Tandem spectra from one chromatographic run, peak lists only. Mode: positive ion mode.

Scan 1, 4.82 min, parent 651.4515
m/e	112.1311	115.0795	129.0597	135.1193	153.0583	153.1317	154.1408	171.0656	171.1444	172.1427	189.1523	240.1048	275.1144	286.1874
INTENSITY	8	9	12	23	9	100	14	8	95	8	9	11	13	8

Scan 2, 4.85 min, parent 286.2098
m/e	146.0630	147.0744	174.0608	175.0667	176.0733	186.0600	187.0639	188.0750	200.0745	201.0843	202.0915	214.0959
INTENSITY	8	4	6	44	8	100	10	19	5	5	9	3

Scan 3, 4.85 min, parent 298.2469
m/e	158.0589	159.0727	172.0794	173.0834	183.0686	184.0800	185.0879	186.0908	187.0952	198.0977	199.1093	210.0947	211.1010	214.1123
INTENSITY	13	100	64	22	12	93	85	20	14	31	11	13	13	12

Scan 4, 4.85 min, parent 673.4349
m/e	129.0597	153.0585	211.1357	315.1099	316.1134	333.1196	357.1906	381.2632	382.2629	398.2405	503.2542	504.2617	527.3216	527.6643
INTENSITY	9	8	31	78	12	33	9	100	18	8	37	12	45	8

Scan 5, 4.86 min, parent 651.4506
m/e	111.0456	129.0584	135.1204	147.0698	153.1317	154.1388	171.0709	171.1427	172.1447	189.1494	239.0979	257.1019	275.1201	293.1285
INTENSITY	3	7	21	4	100	13	5	65	8	9	7	5	4	6

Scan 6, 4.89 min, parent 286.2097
m/e	146.0630	147.0648	172.0781	174.0571	175.0674	176.0733	186.0589	187.0636	188.0738	189.0792	200.0749	201.0844	202.0909	214.0874
INTENSITY	12	5	3	7	42	6	100	7	17	5	5	4	10	6

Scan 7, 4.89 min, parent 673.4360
m/e	169.0509	182.9966	187.0652	211.1346	212.1303	315.1096	316.1119	333.1158	357.1974	381.2646	382.2727	503.2510	504.2529	527.3187
INTENSITY	8	5	7	16	4	59	8	11	6	100	9	21	10	27

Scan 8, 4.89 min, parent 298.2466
m/e	158.0689	159.0743	160.0733	168.0887	172.0804	173.0852	183.0746	184.0807	185.0875	186.0962	198.0923	200.1051	210.0978	296.2062
INTENSITY	5	55	12	14	51	15	6	100	70	30	20	9	10	14

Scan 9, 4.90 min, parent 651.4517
m/e	109.1054	135.1197	147.0699	153.1321	154.1344	157.0508	171.0656	171.1425	172.1451	189.1567	239.0961	257.1008	275.1148	293.1321
INTENSITY	6	31	7	100	11	7	6	64	5	7	7	9	13	11

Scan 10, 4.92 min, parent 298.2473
m/e	146.0622	158.0730	159.0728	160.0743	168.0834	172.0813	173.0859	174.0851	184.0806	185.0854	186.0944	198.0975	199.1049
INTENSITY	4	7	100	19	11	66	19	3	80	44	17	16	6

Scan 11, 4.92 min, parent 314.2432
m/e	132.0454	146.0645	147.0720	159.0714	172.0788	174.0583	175.0683	184.0787	186.0980	188.0736	189.0793	227.0989	258.2223	312.2343
INTENSITY	12	21	22	54	59	21	67	19	19	97	34	28	12	100

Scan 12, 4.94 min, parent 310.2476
m/e	146.0677	158.0673	159.0703	160.0816	161.0861	172.0774	174.0629	175.0693	176.0786	183.0739	184.0776	185.0837	186.1049	199.0619
INTENSITY	14	17	100	14	15	59	15	18	16	21	32	14	18	13

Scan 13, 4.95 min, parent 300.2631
m/e	158.0653	159.0728	160.0802	168.0857	172.0798	173.0849	184.0797	185.0879	186.0930	198.0974	298.2215
INTENSITY	5	60	4	4	29	9	32	20	8	7	100

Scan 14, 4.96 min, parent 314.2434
m/e	104.0543	146.0639	159.0718	160.0785	172.0795	173.0939	174.0603	175.0680	176.0755	186.0855	188.0734	189.0828	198.0922	312.2357
INTENSITY	5	10	45	5	22	5	12	42	17	9	23	9	4	100

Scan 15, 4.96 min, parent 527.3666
m/e	151.9091	151.9956	169.0477	211.1332	213.0407	226.0732	233.1528	245.0384	294.2441	357.1932	358.2011	381.2655	382.2766	460.7203
INTENSITY	11	11	24	62	12	11	12	9	10	91	26	100	11	11

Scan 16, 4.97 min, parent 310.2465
m/e	146.0588	159.0715	160.0800	172.0815	173.0888	183.0680	184.0784	185.0850	186.0910	198.0979	199.1010	200.1105	210.0998	256.1676
INTENSITY	11	100	20	75	25	8	35	11	15	9	10	11	31	8

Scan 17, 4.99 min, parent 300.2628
m/e	159.0728	168.0850	172.0805	173.0867	184.0805	185.0852	186.0982	198.0930	298.2209
INTENSITY	26	5	20	7	31	22	10	5	100

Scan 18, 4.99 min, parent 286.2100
m/e	146.0604	147.0755	158.0666	160.0441	174.0630	175.0674	176.0694	186.0600	188.0740	200.0862	201.0688	202.0911	204.1117	284.2063
INTENSITY	15	8	5	6	6	43	16	100	14	5	6	10	5	5

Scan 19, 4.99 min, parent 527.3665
m/e	153.1293	187.0674	211.1338	212.1321	244.1312	291.2448	300.2442	355.4197	357.1964	358.2010	381.2631	382.2665	409.1641	423.2732
INTENSITY	7	13	53	10	6	6	7	8	59	7	100	14	7	6

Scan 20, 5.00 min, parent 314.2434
m/e	85.0336	146.0638	147.0697	158.0649	159.0718	160.0792	172.0811	173.0823	175.0641	188.0705	189.0844	198.0946	199.0987	312.2323
INTENSITY	25	22	15	14	67	15	61	29	100	19	14	22	21	54

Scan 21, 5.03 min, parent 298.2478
m/e	158.0675	159.0722	160.0777	168.0839	172.0794	173.0862	184.0802	185.0864	186.0946	198.0975
INTENSITY	4	66	6	10	34	4	100	57	29	8

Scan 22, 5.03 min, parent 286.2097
m/e	118.0727	130.0750	146.0615	147.0771	174.0541	175.0700	176.0707	186.0602	188.0810	197.1058	199.0989	200.0700	202.0900	230.0323
INTENSITY	10	8	11	14	9	45	21	100	10	7	7	12	7	8

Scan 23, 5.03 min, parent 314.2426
m/e	146.0632	159.0722	160.0761	172.0794	174.0615	175.0653	176.0746	186.0877	188.0749	198.1004	199.1041	231.0935	235.1272	312.2321
INTENSITY	44	76	39	39	34	100	24	46	44	30	26	20	22	57

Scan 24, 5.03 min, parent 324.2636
m/e	146.0354	159.0718	172.0795	173.0916	183.0735	184.0796	185.0847	186.0938	190.0381	198.0978	199.1024	203.1290	228.1379	297.1261
INTENSITY	16	100	60	33	21	45	22	19	16	49	23	15	17	15

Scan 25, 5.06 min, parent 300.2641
m/e	159.0741	160.0754	168.0854	172.0806	173.0882	174.1013	184.0799	185.0909	186.0943	198.1012	205.9554	214.1271	242.1571	298.2238
INTENSITY	99	16	5	64	29	3	36	31	21	6	4	8	4	100

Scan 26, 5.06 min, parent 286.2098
m/e	105.0449	118.0729	129.0740	146.0656	175.0682	176.0785	186.0588	187.0713	188.0745	189.0844	202.0912	241.1327	243.2655	284.1800
INTENSITY	7	7	7	8	35	10	100	7	18	13	11	7	7	7

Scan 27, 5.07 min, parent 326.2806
m/e	159.0716	160.0796	172.0833	173.0843	183.0786	184.0812	185.0932	190.0384	198.0965	199.0985	210.0953	211.1099	289.1275	324.2354
INTENSITY	16	24	53	16	11	21	9	4	19	5	9	8	5	100

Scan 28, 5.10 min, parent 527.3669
m/e	169.0508	187.0658	200.1066	211.1331	212.1388	245.0385	260.1825	335.1329	357.1959	358.2012	359.1954	381.2643	382.2705	415.2428
INTENSITY	7	15	7	67	18	10	5	5	79	14	5	100	15	5

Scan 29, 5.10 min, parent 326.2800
m/e	159.0730	160.0787	172.0809	173.0866	183.0667	184.0800	185.0903	186.0963	190.0385	198.0961	199.0990	200.1200	224.1128	324.2384
INTENSITY	31	9	55	13	10	36	12	11	15	44	26	11	16	100

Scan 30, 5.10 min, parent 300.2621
m/e	147.0775	159.0755	160.0728	172.0823	173.0850	174.0882	175.0736	184.0794	185.0893	186.0948	198.1009	216.1314	242.0820	298.2204
INTENSITY	9	78	11	75	18	15	9	31	25	17	13	16	9	100

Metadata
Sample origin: Pseudomonas aeruginosa
Acquired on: microTOF LC
This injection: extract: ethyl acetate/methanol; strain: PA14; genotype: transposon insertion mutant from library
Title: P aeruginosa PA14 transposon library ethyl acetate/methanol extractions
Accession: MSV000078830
